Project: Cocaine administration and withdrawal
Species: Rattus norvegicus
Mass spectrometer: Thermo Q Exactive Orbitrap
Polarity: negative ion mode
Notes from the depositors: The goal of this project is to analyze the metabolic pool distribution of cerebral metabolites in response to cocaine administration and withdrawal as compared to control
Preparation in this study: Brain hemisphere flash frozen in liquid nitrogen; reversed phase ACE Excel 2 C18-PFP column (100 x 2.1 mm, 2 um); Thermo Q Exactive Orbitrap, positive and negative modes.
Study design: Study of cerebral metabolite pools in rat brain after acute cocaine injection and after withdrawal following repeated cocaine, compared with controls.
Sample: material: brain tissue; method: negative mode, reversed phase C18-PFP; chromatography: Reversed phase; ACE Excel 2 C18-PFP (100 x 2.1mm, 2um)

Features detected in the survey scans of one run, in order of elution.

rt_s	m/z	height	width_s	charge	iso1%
311	370.3	1.5e4	3	-	-
311	427.3	1.4e4	2	1	42
311	751.6	9.5e3	3	-	-
311	384.3	7.2e3	3	-	-
311	478.3	6.4e3	2	-	-
311	206.8	6.1e3	3	-	-
311	390.3	6.0e3	4	-	-
311	523.1	5.9e3	9	-	-
311	545.5	5.8e3	4	-	-
311	87.0	5.8e3	15	-	-
311	496.9	5.8e3	3	-	-
312	904.2	1.2e4	3	-	-
312	958.6	9.3e3	2	-	-
312	306.1	8.1e3	6	-	-
312	395.3	7.1e3	3	-	-
312	771.0	6.8e3	3	-	-
312	481.3	6.4e3	3	-	-
312	756.4	5.9e3	3	-	-
312	387.1	2.7e4	3	1	33
312	287.1	2.0e4	4	-	-
312	890.3	1.9e4	3	-	-
312	541.3	1.9e4	2	-	-
312	562.9	1.6e4	1	-	-
312	195.2	9.6e3	3	-	-
312	861.5	9.5e3	3	-	-
312	888.0	8.9e3	2	-	-
312	963.5	8.6e3	3	-	-
312	925.9	8.1e3	4	-	-
312	483.2	7.5e3	7	-	-
312	383.3	7.2e3	6	-	-
312	879.0	7.0e3	3	-	-
312	530.3	6.0e3	5	-	-
312	924.8	5.5e3	2	-	-
313	687.5	1.6e4	3	1	67
313	885.4	8.4e3	3	-	-
313	948.9	8.2e3	5	-	-
313	982.8	6.9e3	3	-	-
313	505.5	6.8e3	2	-	-
313	923.2	5.6e3	3	-	-
313	205.0	5.5e3	3	-	-
313	403.2	2.8e4	2	1	44
313	461.4	2.2e4	1	-	-
313	820.1	1.7e4	7	-	-
313	243.3	1.7e4	2	1	25
313	457.3	1.6e4	2	-	-
313	973.2	1.5e4	6	-	-
313	307.3	1.3e4	2	-	-
313	716.9	1.3e4	3	-	-
313	814.1	1.2e4	2	-	-
313	739.5	8.8e3	8	-	-
313	738.3	8.7e3	5	-	-
313	647.3	6.9e3	3	-	-
313	326.3	6.7e3	6	-	-
313	727.5	5.7e3	2	-	-
314	370.9	2.8e4	2	-	-
314	381.0	2.7e4	2	-	-
314	974.1	1.6e4	6	-	-
314	823.7	1.5e4	4	-	-
314	314.6	1.4e4	4	-	-
314	790.2	1.3e4	5	1	58
314	356.3	1.2e4	2	-	-
314	115.0	1.2e4	3	-	-
314	101.0	1.2e4	4	-	-
314	270.5	1.1e4	3	-	-
314	455.3	1.1e4	3	-	-
314	860.8	1.0e4	3	-	-
314	527.4	7.5e3	4	-	-
314	507.5	6.5e3	2	-	-
314	550.6	5.7e3	13	-	-
314	441.1	2.6e4	2	-	-
314	663.3	2.4e4	2	1	49
314	439.2	1.9e4	3	-	-
314	113.0	1.6e4	2	-	-
314	355.3	1.5e4	4	-	-
314	517.3	1.5e4	2	-	-
314	777.5	1.4e4	3	-	-
314	888.5	1.3e4	3	-	-
314	680.5	1.3e4	2	-	-
314	798.1	1.2e4	7	-	-
314	606.2	1.2e4	1	-	-
314	537.1	1.1e4	3	-	-
314	165.1	8.7e3	3	-	-
314	965.3	8.7e3	3	-	-
314	348.2	8.5e3	2	-	-
314	509.1	7.6e3	3	-	-
314	713.3	6.5e3	5	-	-
314	983.8	6.5e3	7	-	-
314	435.3	3.0e4	2	-	-
314	238.3	2.9e4	1	-	-
314	889.7	2.3e4	5	-	-
314	436.2	2.0e4	1	-	-
314	842.2	1.8e4	5	-	-
314	940.8	1.8e4	2	-	-
314	401.2	1.6e4	5	-	-
314	581.2	1.3e4	3	-	-
314	516.3	1.3e4	2	-	-
314	305.3	1.2e4	4	-	-
314	566.3	1.2e4	3	-	-
314	701.6	1.2e4	3	-	-
314	923.9	1.1e4	3	-	-
314	434.2	9.5e3	3	-	-
314	604.8	9.3e3	4	-	-
314	776.4	8.7e3	2	-	-
314	470.2	7.6e3	5	-	-
314	878.2	7.2e3	3	-	-
314	419.0	6.5e3	2	-	-
314	910.6	5.9e3	4	-	-
314	376.2	5.9e3	4	-	-
315	442.4	2.6e4	1	1	45
315	793.1	2.4e4	2	-	-
315	461.3	1.9e4	2	-	-
315	656.3	1.8e4	2	-	-
315	645.9	1.7e4	3	-	-
315	621.2	1.7e4	4	-	-
315	545.1	1.6e4	2	-	-
315	718.4	1.5e4	4	1	69
315	661.0	1.5e4	2	-	-
315	907.5	1.4e4	3	-	-
315	699.4	1.2e4	2	-	-
315	674.5	1.2e4	3	-	-
315	886.3	1.1e4	3	-	-
315	464.9	1.1e4	4	-	-
315	812.2	9.4e3	4	-	-
315	454.4	8.9e3	4	-	-
315	894.1	8.1e3	2	-	-
315	971.7	7.8e3	4	-	-
315	745.2	7.7e3	3	-	-
315	691.4	7.4e3	3	-	-
315	321.3	3.0e4	4	-	-
315	842.5	2.5e4	5	-	-
315	365.0	2.5e4	3	-	-
315	448.8	2.4e4	1	-	-
315	317.2	2.3e4	2	-	-
315	284.4	2.1e4	4	-	-
315	258.9	2.0e4	1	-	-
315	629.6	1.7e4	4	-	-
315	661.9	1.4e4	3	-	-
315	879.6	1.3e4	5	-	-
315	838.6	1.2e4	3	-	-
315	804.5	1.2e4	4	-	-
315	732.6	1.1e4	3	-	-
315	692.9	1.1e4	3	-	-
315	801.8	9.9e3	4	-	-
315	800.5	9.8e3	3	-	-
315	579.4	8.5e3	3	-	-
315	961.0	7.8e3	4	-	-
315	978.8	7.4e3	3	-	-
315	647.7	7.3e3	2	-	-
315	989.6	7.3e3	3	-	-
315	658.4	7.0e3	4	-	-
315	159.0	6.1e3	3	-	-
315	135.1	5.9e3	6	-	-
315	137.1	5.8e3	5	-	-
315	190.2	5.8e3	6	-	-
316	293.2	3.7e4	2	-	-
316	230.2	1.9e4	1	-	-
316	925.9	1.8e4	3	-	-
316	877.2	1.2e4	2	-	-
316	792.5	1.2e4	9	-	-
316	828.5	1.0e4	2	-	-
316	835.5	1.0e4	2	-	-
316	472.3	7.9e3	4	-	-
316	524.4	7.5e3	2	-	-
316	906.8	6.5e3	10	-	-
316	775.7	6.3e3	3	-	-
316	743.2	6.3e3	10	-	-
316	359.3	3.2e4	2	-	-
316	884.1	2.7e4	4	-	-
316	901.7	2.0e4	2	-	-
316	567.3	2.0e4	2	-	-
316	551.1	1.5e4	2	-	-
316	630.9	1.4e4	2	-	-
316	518.8	1.4e4	2	-	-
316	891.3	1.3e4	6	1	72
316	431.2	1.1e4	5	-	-
316	799.3	1.0e4	2	-	-
316	561.5	9.5e3	3	-	-
316	565.4	8.7e3	9	-	-
316	986.9	8.1e3	2	-	-
316	635.6	7.6e3	3	-	-
316	343.4	7.1e3	5	-	-
316	982.7	6.2e3	3	-	-
316	948.0	6.1e3	3	-	-
316	823.3	1.6e4	3	-	-
316	608.0	1.4e4	3	-	-
316	963.5	8.2e3	3	-	-
316	683.6	7.7e3	2	-	-
316	841.2	7.6e3	4	-	-
316	671.2	6.6e3	2	-	-
317	833.0	3.8e4	4	-	-
317	927.8	2.5e4	7	-	-
317	415.2	1.8e4	3	-	-
317	309.3	1.4e4	3	-	-
317	257.2	1.3e4	4	-	-
317	351.3	1.1e4	4	-	-
317	839.2	1.1e4	7	-	-
317	864.5	9.5e3	2	-	-
317	564.2	8.7e3	3	-	-
317	503.2	8.7e3	3	-	-
317	838.0	8.1e3	4	-	-
